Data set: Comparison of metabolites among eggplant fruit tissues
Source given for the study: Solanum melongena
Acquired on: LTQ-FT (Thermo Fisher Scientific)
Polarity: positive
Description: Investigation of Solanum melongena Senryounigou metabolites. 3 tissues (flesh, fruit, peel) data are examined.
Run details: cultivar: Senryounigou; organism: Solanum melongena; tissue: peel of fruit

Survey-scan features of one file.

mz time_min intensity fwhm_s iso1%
1198.981 21.54 1.8e3 22 -
304.637 21.54 1.0e3 51 -
376.019 21.59 1.9e3 35 -
198.185 21.59 1.8e3 24 -
540.620 21.59 1.0e3 19 -
1119.693 21.63 1.4e3 30 -
610.260 21.63 1.2e3 73 -
810.371 21.68 2.4e3 97 -
377.041 21.68 1.9e3 59 -
810.461 21.72 1.9e3 33 -
810.348 21.77 1.2e3 25 -
379.029 21.81 6.4e2 14 -
1213.882 21.86 2.8e3 11 -
1118.813 21.86 1.3e3 58 -
810.440 21.90 2.2e3 108 41
568.303 21.90 1.9e3 21 -
1102.615 21.90 1.4e3 35 -
380.022 21.90 1.1e3 75 -
1139.616 21.90 1.0e3 27 -
811.376 21.95 9.5e2 49 -
1119.634 21.95 7.7e2 19 -
376.053 21.95 7.3e2 66 -
1139.565 21.99 7.9e2 27 -
1101.613 22.04 1.6e3 21 -
568.325 22.04 1.3e3 18 -
378.050 22.04 9.2e2 69 -
258.568 22.08 2.0e3 13 -
258.573 22.08 1.2e3 10 -
235.168 22.12 6.9e2 10 -
609.242 22.16 1.5e3 120 -
378.016 22.21 2.1e3 117 -
376.018 22.21 2.1e3 16 -
810.394 22.21 1.8e3 29 -
379.039 22.25 2.9e3 23 -
1124.681 22.25 1.9e3 16 -
266.232 22.25 1.9e3 64 -
1119.774 22.25 1.6e3 29 -
1119.818 22.25 1.4e3 53 -
810.326 22.25 1.4e3 111 -
1118.637 22.25 1.2e3 66 -
610.233 22.25 8.6e2 31 -
330.138 22.29 3.1e3 8 -
391.287 22.29 1.4e3 21 -
377.043 22.29 1.2e3 31 -
405.448 22.29 1.0e3 26 -
379.027 22.29 6.9e2 26 -
236.184 22.34 1.9e3 18 -
376.019 22.34 1.8e3 16 -
1102.750 22.34 1.3e3 83 -
266.233 22.38 1.4e3 29 -
810.828 22.38 1.2e3 36 -
611.287 22.38 1.1e3 29 -
810.851 22.43 1.2e3 34 -
1139.616 22.43 1.1e3 18 -
198.186 22.43 7.1e2 16 -
534.161 22.47 1.8e3 21 -
610.213 22.47 1.1e3 34 -
811.373 22.47 1.1e3 26 -
380.038 22.51 1.7e3 59 -
236.183 22.56 1.8e3 13 -
729.204 22.56 1.6e3 29 -
188.017 22.56 8.8e2 32 -
224.186 22.56 8.4e2 18 -
469.354 22.60 1.8e3 85 -
1118.548 22.60 8.8e2 26 -
377.033 22.60 8.1e2 19 -
1141.659 22.65 1.4e3 49 -
810.350 22.65 1.3e3 39 -
376.019 22.69 2.4e3 22 -
235.175 22.69 2.0e3 37 -
1101.577 22.69 1.9e3 40 -
1118.601 22.69 1.2e3 32 -
1101.534 22.72 1.6e3 34 -
257.884 22.75 3.7e3 5 -
343.845 22.75 3.5e3 7 -
1031.176 22.75 3.2e3 6 -
343.855 22.75 3.1e3 7 -
1031.850 22.75 2.9e3 12 85
343.841 22.75 2.7e3 12 -
1031.875 22.75 2.6e3 12 -
1119.693 22.75 2.6e3 35 -
1032.089 22.75 2.5e3 7 -
1031.909 22.75 2.5e3 7 108
1032.002 22.75 2.4e3 10 212
1032.200 22.75 2.3e3 10 -
376.032 22.75 2.2e3 51 -
1119.645 22.75 1.9e3 32 -
1033.348 22.75 1.8e3 10 -
1031.067 22.75 1.5e3 10 -
304.641 22.75 1.4e3 71 -
1031.980 22.78 2.0e3 10 175
343.828 22.78 2.0e3 10 -
380.023 22.78 1.4e3 40 -
515.692 22.78 1.2e3 12 -
1066.503 22.81 4.1e3 14 -
1103.706 22.81 3.3e3 199 -
1118.774 22.81 2.3e3 43 -
1066.935 22.81 9.6e2 24 203
1123.678 22.85 3.0e3 72 74
810.873 22.85 2.6e3 42 -
1102.614 22.88 1.6e3 31 -
810.943 22.92 1.7e3 30 -
224.186 22.92 1.4e3 25 -
810.894 22.92 1.2e3 31 -
810.827 22.92 9.5e2 31 -
235.175 22.96 2.2e3 88 -
405.197 23.05 1.1e3 16 -
540.612 23.09 2.6e3 57 -
551.351 23.09 2.0e3 26 -
249.206 23.09 1.8e3 15 -
609.229 23.09 1.6e3 80 -
811.445 23.09 9.3e2 22 -
376.019 23.17 2.1e3 26 -
810.349 23.17 1.2e3 22 -
919.253 23.22 2.2e3 26 -
378.050 23.22 1.2e3 19 -
236.178 23.22 6.7e2 24 -
379.039 23.28 3.2e3 113 -
266.233 23.28 1.9e3 27 -
377.041 23.32 1.9e3 53 -
1145.005 23.36 3.6e3 16 -
1117.822 23.36 3.2e3 11 -
739.429 23.36 2.5e3 21 -
236.184 23.36 2.4e3 97 -
558.711 23.39 4.1e3 11 65
558.800 23.39 3.9e3 13 45
372.502 23.39 3.8e3 9 -
372.521 23.39 3.6e3 9 -
372.498 23.39 3.1e3 11 -
1117.111 23.39 3.1e3 14 -
1118.781 23.39 3.0e3 37 -
1152.490 23.39 2.8e3 21 -
359.755 23.39 2.6e3 16 -
1117.146 23.39 2.5e3 11 -
378.029 23.39 1.8e3 104 -
198.185 23.39 1.6e3 48 -
885.435 23.39 1.5e3 25 -
379.043 23.39 1.2e3 17 -
304.637 23.39 1.0e3 30 -
610.270 23.39 9.5e2 65 -
1126.584 23.43 3.8e3 11 -
577.374 23.43 2.1e3 19 -
1118.866 23.43 1.9e3 24 -
1153.406 23.43 1.9e3 11 -
1152.448 23.43 1.3e3 19 -
1152.403 23.43 1.2e3 19 -
1118.163 23.46 3.2e3 11 -
1120.699 23.46 2.2e3 16 -
1153.680 23.46 1.9e3 16 -
391.285 23.50 2.3e3 223 -
249.206 23.50 2.1e3 58 -
376.019 23.50 2.0e3 19 -
1119.785 23.50 1.7e3 24 -
1152.634 23.54 2.7e3 24 -
235.173 23.54 2.0e3 22 -
378.016 23.58 2.5e3 18 -
810.391 23.58 1.2e3 28 -
610.297 23.58 1.0e3 12 -
380.038 23.63 1.8e3 211 -
224.186 23.63 1.7e3 21 -
1118.690 23.67 4.0e3 480 -
376.019 23.71 2.0e3 13 -
810.309 23.71 4.8e2 26 -
377.045 23.75 1.5e3 28 -
1123.707 23.75 1.4e3 15 -
810.985 23.75 8.7e2 21 -
379.045 23.75 7.0e2 28 -
236.180 23.75 6.6e2 28 -
1045.485 23.80 2.3e3 16 -
1080.596 23.80 2.2e3 11 -
1103.702 23.80 2.2e3 15 -
1101.576 23.80 1.3e3 48 -
1102.749 23.84 1.6e3 74 -
378.016 23.93 2.4e3 40 -
551.854 23.93 1.9e3 20 -
612.209 23.93 9.9e2 10 -
1118.778 23.97 2.2e3 13 -
391.284 23.97 2.1e3 25 -
1125.678 23.97 1.0e3 21 -
405.203 23.97 1.0e3 31 -
379.030 23.97 9.8e2 59 -
1119.861 23.97 8.0e2 38 -
1119.696 24.02 2.0e3 43 -
1120.787 24.02 7.8e2 38 -
117.589 24.02 7.2e2 26 -
919.254 24.05 1.6e3 71 -
1139.614 24.10 1.8e3 40 -
811.920 24.14 2.5e3 168 -
1140.708 24.14 1.0e3 17 -
1120.823 24.14 9.7e2 22 -
1140.558 24.14 7.0e2 17 -
1015.382 24.18 1.8e3 12 -
376.019 24.22 1.7e3 17 -
810.851 24.22 1.3e3 35 -
380.023 24.22 1.3e3 184 -
405.197 24.22 1.1e3 50 -
1494.516 24.26 1.6e3 18 -
810.896 24.26 1.5e3 73 -
1123.589 24.26 1.0e3 38 -
626.280 24.26 1.0e3 58 -
625.248 24.26 6.5e2 20 -
810.942 24.30 2.6e3 346 -
609.229 24.30 1.6e3 112 55
266.233 24.34 1.8e3 38 -
266.227 24.34 8.2e2 36 -
610.269 24.38 7.1e2 13 -
561.355 24.43 2.9e3 13 -
391.284 24.43 2.4e3 66 -
376.019 24.43 2.3e3 26 -
1101.826 24.43 8.3e2 58 -
1131.610 24.47 1.5e3 10 -
1139.565 24.47 8.3e2 46 -
1103.754 24.47 6.6e2 18 -
266.236 24.47 6.2e2 23 -
1118.774 24.51 2.5e3 26 -
378.050 24.51 1.2e3 41 -
1013.367 24.56 3.5e3 18 -
249.206 24.56 1.7e3 65 -
1132.530 24.56 1.0e3 26 -
811.397 24.56 9.6e2 23 -
1146.755 24.60 1.0e3 18 -
811.465 24.60 9.7e2 63 -
1119.600 24.60 6.3e2 13 -
625.292 24.65 9.9e2 26 -
1125.681 24.65 9.8e2 31 -
810.482 24.65 6.3e2 16 -
782.460 24.69 4.2e3 13 58
782.417 24.69 9.1e2 11 -
377.044 24.73 1.1e3 53 -
610.247 24.77 1.0e3 23 -
382.029 24.77 8.8e2 27 -
235.189 24.77 6.0e2 15 -
551.352 24.81 3.0e3 116 -
224.186 24.81 1.8e3 10 -
1015.385 24.81 1.1e3 22 -
1139.700 24.81 1.1e3 48 -
376.019 24.90 2.2e3 20 -
1017.398 24.90 1.1e3 43 -
1140.569 24.90 7.2e2 25 -
540.592 24.90 6.3e2 51 -
794.460 24.94 2.3e3 15 -
780.454 24.94 1.4e3 20 -
405.197 24.94 1.3e3 15 -
189.015 24.94 7.7e2 22 -
236.184 24.98 2.4e3 17 -
1121.730 24.98 1.0e3 15 -
608.333 24.98 9.8e2 33 -
810.461 25.02 2.3e3 456 -
1118.636 25.06 1.6e3 81 -
610.211 25.06 8.9e2 17 -
117.589 25.06 7.0e2 38 -
1139.615 25.10 1.0e3 31 95
1120.787 25.10 7.5e2 36 -
266.232 25.14 1.9e3 48 -
781.446 25.14 1.8e3 40 -
1104.707 25.14 1.4e3 93 -
559.355 25.14 1.2e3 22 -
625.250 25.14 8.2e2 26 -
810.873 25.19 2.4e3 554 -
610.298 25.19 1.2e3 195 -
1494.515 25.23 1.3e3 17 -
610.247 25.23 7.6e2 23 -
559.854 25.27 9.1e2 31 -
1119.551 25.27 9.0e2 15 -
380.012 25.31 8.0e2 23 -
1124.708 25.35 1.5e3 97 -
1015.382 25.40 4.1e3 39 -
780.443 25.40 3.7e3 33 -
810.962 25.40 1.8e3 43 -
1146.755 25.40 1.3e3 21 -
784.498 25.40 1.0e3 13 -
1118.595 25.40 9.5e2 53 -
780.403 25.44 1.0e3 38 -
405.203 25.44 6.8e2 33 -
609.229 25.49 1.8e3 100 -
266.226 25.49 8.6e2 13 -
810.371 25.53 3.1e3 618 -
1123.704 25.53 2.1e3 28 -
198.185 25.53 1.6e3 33 -
376.019 25.57 2.0e3 51 -
1119.695 25.62 2.7e3 91 -
1102.788 25.62 1.4e3 119 -
811.329 25.62 7.4e2 78 -
377.041 25.66 1.6e3 48 -
474.307 25.70 3.1e3 10 -
378.045 25.70 1.5e3 257 -
379.031 25.70 1.0e3 59 -
609.320 25.70 7.9e2 137 -
810.481 25.70 7.9e2 28 -
573.354 25.74 1.9e3 31 -
266.233 25.74 1.8e3 23 -
843.361 25.74 1.1e3 28 -
1123.592 25.74 8.5e2 20 -
811.465 25.74 8.2e2 41 -
551.331 25.74 7.9e2 36 -
1032.410 25.78 1.9e3 44 -
1016.386 25.78 1.6e3 41 -
810.895 25.78 1.5e3 79 -
309.997 25.78 8.0e2 20 -
1494.519 25.82 1.8e3 23 -
610.349 25.82 1.6e3 15 -
778.387 25.87 1.3e3 23 -
1119.644 25.87 1.1e3 46 -
1140.706 25.87 8.9e2 15 -
378.050 25.87 8.6e2 39 -
1124.593 25.95 1.2e3 31 -
577.385 25.99 3.8e3 7 -
611.288 25.99 1.5e3 121 -
1125.683 25.99 1.4e3 125 -
382.029 25.99 1.4e3 48 -
405.454 25.99 9.0e2 28 -
376.009 25.99 4.8e2 15 -
266.232 26.03 2.1e3 54 -
782.419 26.03 1.2e3 31 -
380.042 26.08 1.1e3 194 -
782.459 26.12 4.2e3 18 63
391.284 26.12 2.5e3 125 -
378.016 26.12 2.3e3 54 -
1120.698 26.12 1.5e3 15 -
1118.551 26.12 1.1e3 92 -
379.045 26.12 7.5e2 41 -
376.019 26.16 2.0e3 36 -
304.634 26.16 1.8e3 711 -
377.043 26.16 1.4e3 46 -
405.448 26.16 8.4e2 77 -
609.307 26.21 2.8e3 489 -
810.440 26.21 2.5e3 614 -
541.281 26.21 2.1e3 48 -
1119.557 26.25 7.3e2 21 -
784.477 26.30 1.4e3 18 -
1120.754 26.30 1.3e3 18 -
198.185 26.30 1.2e3 28 -
266.227 26.30 8.5e2 36 -
778.453 26.30 6.3e2 15 -
540.947 26.34 3.6e3 41 -
1118.630 26.34 1.6e3 43 -
811.444 26.34 1.5e3 36 -
796.432 26.34 1.4e3 36 -
811.462 26.34 1.1e3 23 -
1102.537 26.34 1.1e3 229 -
551.359 26.34 8.7e2 18 -
236.179 26.34 5.1e2 26 -
525.270 26.38 1.9e3 8 -
1139.702 26.38 1.4e3 82 -
872.363 26.38 1.2e3 26 -
1140.618 26.38 1.2e3 81 -
1140.745 26.38 1.1e3 23 -
1123.731 26.38 1.1e3 49 -
1034.424 26.42 1.8e3 28 92
469.354 26.47 2.8e3 148 49
1017.395 26.47 2.1e3 18 76
117.589 26.47 6.2e2 28 -
625.254 26.51 3.0e3 10 -
796.501 26.51 1.6e3 15 -
1104.710 26.51 1.3e3 81 -
796.453 26.51 9.5e2 41 -
780.443 26.60 3.2e3 43 -
249.206 26.60 1.8e3 84 -
780.456 26.60 1.6e3 28 -
626.280 26.60 1.0e3 31 -
469.338 26.60 9.8e2 17 -
1119.551 26.60 9.6e2 25 -
378.060 26.60 5.1e2 25 -
577.385 26.63 2.9e3 17 -
609.242 26.63 1.6e3 43 -
523.359 26.63 1.2e3 15 -
610.310 26.63 8.4e2 64 -
379.039 26.67 3.4e3 173 -
189.015 26.67 8.6e2 20 -
1123.815 26.67 8.5e2 25 -
1103.624 26.67 8.1e2 28 -
609.266 26.71 2.9e3 310 -
799.495 26.71 2.5e3 17 -
541.282 26.71 2.0e3 25 -
266.232 26.71 2.0e3 92 -
810.395 26.71 1.9e3 91 -
561.354 26.71 1.4e3 35 -
798.520 26.71 7.7e2 12 -
198.185 26.75 1.1e3 15 -
794.373 26.75 9.0e2 18 -
378.007 26.75 6.1e2 18 -
680.328 26.80 4.0e3 20 -
645.291 26.80 2.0e3 13 -
1102.580 26.80 1.1e3 69 -
1140.704 26.80 9.1e2 40 -
663.301 26.84 3.0e3 13 47
1118.641 26.84 1.6e3 70 -
794.440 26.84 1.5e3 18 -
559.353 26.84 1.0e3 25 -
236.186 26.84 4.7e2 33 -
559.338 26.89 3.5e3 20 -
266.234 26.89 1.5e3 18 -
794.503 26.89 1.1e3 16 -
607.264 26.89 1.0e3 16 -
794.417 26.93 2.0e3 23 -
782.486 26.93 1.2e3 45 -
626.280 26.93 1.1e3 52 -
540.947 26.97 3.2e3 62 -
784.476 26.97 2.4e3 18 -
1119.695 26.97 2.0e3 18 -
